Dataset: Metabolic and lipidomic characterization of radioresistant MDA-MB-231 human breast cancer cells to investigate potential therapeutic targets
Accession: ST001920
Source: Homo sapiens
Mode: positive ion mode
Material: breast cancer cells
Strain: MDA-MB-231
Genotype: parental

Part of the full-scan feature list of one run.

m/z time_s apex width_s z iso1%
766.4 63 1.7e4 3 - -
907.1 63 1.6e4 1 - -
734.6 63 3.0e4 7 1 53
985.4 63 2.4e4 10 - -
776.6 63 1.9e4 3 - -
813.2 63 1.8e4 7 - -
623.3 63 1.7e4 4 - -
705.5 63 1.7e4 5 - -
1071.5 63 1.7e4 4 - -
626.7 64 2.5e4 7 1 61
1008.9 64 2.4e4 2 - -
783.2 64 2.3e4 3 - -
585.1 64 2.3e4 3 - -
823.6 64 2.0e4 12 - -
772.5 64 2.0e4 3 - -
504.5 64 1.8e4 13 - -
611.8 64 2.6e4 5 - -
706.5 64 2.2e4 6 - -
1057.3 64 2.0e4 2 - -
782.8 64 2.8e4 1 - -
532.1 64 2.7e4 6 - -
592.3 64 2.5e4 3 - -
746.2 64 2.4e4 2 - -
718.6 64 2.2e4 3 - -
1034.9 64 2.2e4 4 - -
822.5 64 2.1e4 2 - -
747.5 64 2.0e4 5 - -
1030.5 64 1.6e4 2 - -
735.5 64 1.6e4 2 - -
776.0 64 2.8e4 2 1 67
626.5 64 2.7e4 2 - -
704.5 64 2.2e4 7 - -
833.6 64 2.1e4 5 - -
782.6 64 3.4e4 6 - -
805.1 64 3.0e4 13 - -
831.9 64 2.4e4 1 - -
625.5 64 2.2e4 6 - -
777.9 64 1.8e4 1 - -
613.9 64 1.8e4 1 - -
986.3 64 2.5e4 1 - -
795.6 64 2.3e4 10 - -
703.6 64 2.1e4 5 - -
1085.8 64 2.0e4 1 - -
834.4 64 1.8e4 8 - -
648.7 64 1.8e4 2 - -
522.5 64 1.8e4 3 - -
805.2 64 2.9e4 5 - -
612.4 64 2.0e4 3 - -
768.8 64 1.7e4 2 - -
1028.3 64 1.6e4 2 - -
783.6 65 2.4e4 7 - -
895.8 65 2.2e4 5 - -
1036.3 65 2.1e4 1 - -
631.0 65 2.0e4 12 - -
775.9 65 2.0e4 16 - -
623.5 65 1.9e4 7 - -
744.5 65 1.7e4 8 - -
614.4 65 1.7e4 4 - -
810.5 65 2.5e4 8 - -
833.2 65 2.4e4 11 - -
1169.4 65 2.1e4 6 - -
599.0 65 2.0e4 1 1 59
1039.7 65 1.7e4 3 1 59
1035.7 65 2.4e4 7 - -
580.8 65 1.9e4 6 - -
684.1 65 1.9e4 10 - -
612.9 65 2.8e4 9 - -
623.2 65 2.6e4 4 - -
784.3 65 2.2e4 1 - -
704.0 65 2.2e4 14 - -
794.5 65 2.1e4 9 - -
1037.2 65 2.0e4 12 - -
719.3 65 1.8e4 4 - -
608.5 65 2.9e4 2 - -
985.5 65 2.6e4 5 1 40
808.6 65 2.4e4 2 1 60
719.8 65 2.3e4 6 - -
799.1 65 2.2e4 1 - -
812.5 65 2.2e4 11 - -
591.8 65 2.1e4 1 - -
824.9 65 1.8e4 5 - -
744.4 65 1.7e4 4 - -
1059.2 65 1.6e4 2 - -
831.7 65 2.0e4 4 - -
686.0 65 1.8e4 11 - -
805.8 65 1.8e4 5 - -
778.4 65 1.7e4 10 - -
703.8 65 1.7e4 2 - -
944.3 65 1.7e4 3 - -
1010.3 65 3.4e4 5 - -
772.6 65 2.7e4 2 1 53
615.2 65 2.4e4 7 - -
796.3 65 2.0e4 9 - -
668.3 65 1.9e4 2 - -
596.8 65 1.7e4 2 - -
584.4 65 1.6e4 1 - -
758.4 65 3.3e4 10 - -
624.8 65 2.6e4 9 - -
532.3 65 2.5e4 1 - -
611.9 65 2.5e4 8 - -
622.9 65 2.0e4 14 - -
704.2 65 1.9e4 5 1 68
583.1 65 1.9e4 3 - -
812.7 65 1.8e4 4 - -
1033.3 65 1.7e4 3 - -
1035.7 65 1.7e4 1 - -
790.0 66 2.1e4 3 - -
825.0 66 2.1e4 5 - -
824.2 66 1.9e4 4 - -
639.0 66 1.8e4 7 - -
578.9 66 3.1e4 7 1 61
508.6 66 3.0e4 7 - -
817.4 66 2.8e4 3 - -
480.6 66 2.0e4 16 - -
795.6 66 1.9e4 3 - -
792.4 66 1.8e4 8 1 80
563.2 66 3.3e4 6 - -
762.6 66 3.1e4 7 - -
895.2 66 3.0e4 1 - -
564.1 66 2.2e4 2 - -
616.7 66 2.1e4 6 1 60
703.4 66 2.1e4 6 - -
769.4 66 1.8e4 6 - -
1034.1 66 1.7e4 4 - -
809.4 66 2.3e4 3 - -
797.3 66 2.1e4 9 - -
792.4 66 1.9e4 5 1 73
579.8 66 1.9e4 4 - -
627.0 66 2.7e4 2 1 49
592.3 66 2.6e4 4 - -
576.8 66 2.6e4 2 - -
774.4 66 2.3e4 3 - -
809.6 66 2.0e4 8 - -
821.8 66 1.9e4 1 - -
585.1 66 1.9e4 4 - -
1168.2 66 1.8e4 3 1 76
642.9 66 1.8e4 15 - -
836.4 66 1.7e4 2 - -
776.2 66 2.1e4 11 - -
747.4 66 2.0e4 5 - -
718.3 66 1.9e4 2 - -
780.5 66 1.8e4 3 - -
895.0 66 2.4e4 5 - -
578.3 66 2.3e4 1 - -
783.7 66 2.1e4 2 - -
844.4 66 1.7e4 2 - -
565.3 66 1.7e4 1 - -
823.1 66 2.3e4 10 - -
822.4 66 1.8e4 1 - -
533.1 66 1.8e4 5 - -
766.4 66 1.7e4 4 - -
769.3 67 2.5e4 3 - -
622.9 67 1.7e4 1 - -
894.7 67 1.7e4 8 - -
798.6 67 2.0e4 5 - -
630.4 67 1.9e4 3 - -
733.6 67 3.2e4 4 - -
626.9 67 2.8e4 8 - -
1155.7 67 1.8e4 5 - -
799.7 67 3.1e4 4 - -
985.5 67 2.4e4 4 - -
758.0 67 2.2e4 3 - -
1036.1 67 2.2e4 8 - -
835.2 67 2.1e4 5 - -
596.3 67 2.0e4 5 - -
768.2 67 1.9e4 2 - -
836.1 67 1.8e4 8 - -
671.2 67 1.7e4 3 - -
814.9 67 2.5e4 13 - -
823.9 67 1.9e4 2 - -
773.3 67 1.8e4 5 - -
770.4 67 1.7e4 3 - -
706.5 67 2.2e4 7 - -
564.3 67 2.2e4 7 - -
624.0 67 1.7e4 3 - -
608.4 67 2.7e4 2 - -
593.9 67 2.6e4 11 - -
790.1 67 2.2e4 2 - -
777.1 67 2.1e4 5 1 53
772.9 67 1.9e4 4 - -
1071.4 67 1.8e4 4 - -
735.1 67 1.6e4 6 - -
746.5 67 3.2e4 5 1 73
763.4 67 2.3e4 1 - -
896.5 67 2.2e4 4 - -
626.3 67 2.1e4 5 - -
684.9 67 2.0e4 5 - -
812.3 67 1.8e4 5 - -
1014.2 68 3.3e4 5 - -
718.5 68 2.4e4 7 - -
808.5 68 2.2e4 4 - -
775.5 68 2.0e4 3 - -
818.2 68 3.0e4 0 - -
578.2 68 3.0e4 6 - -
805.2 68 2.3e4 3 - -
783.5 68 1.9e4 9 - -
575.8 68 1.9e4 4 - -
671.2 68 1.8e4 1 - -
1009.4 68 3.4e4 3 - -
775.0 68 2.1e4 7 - -
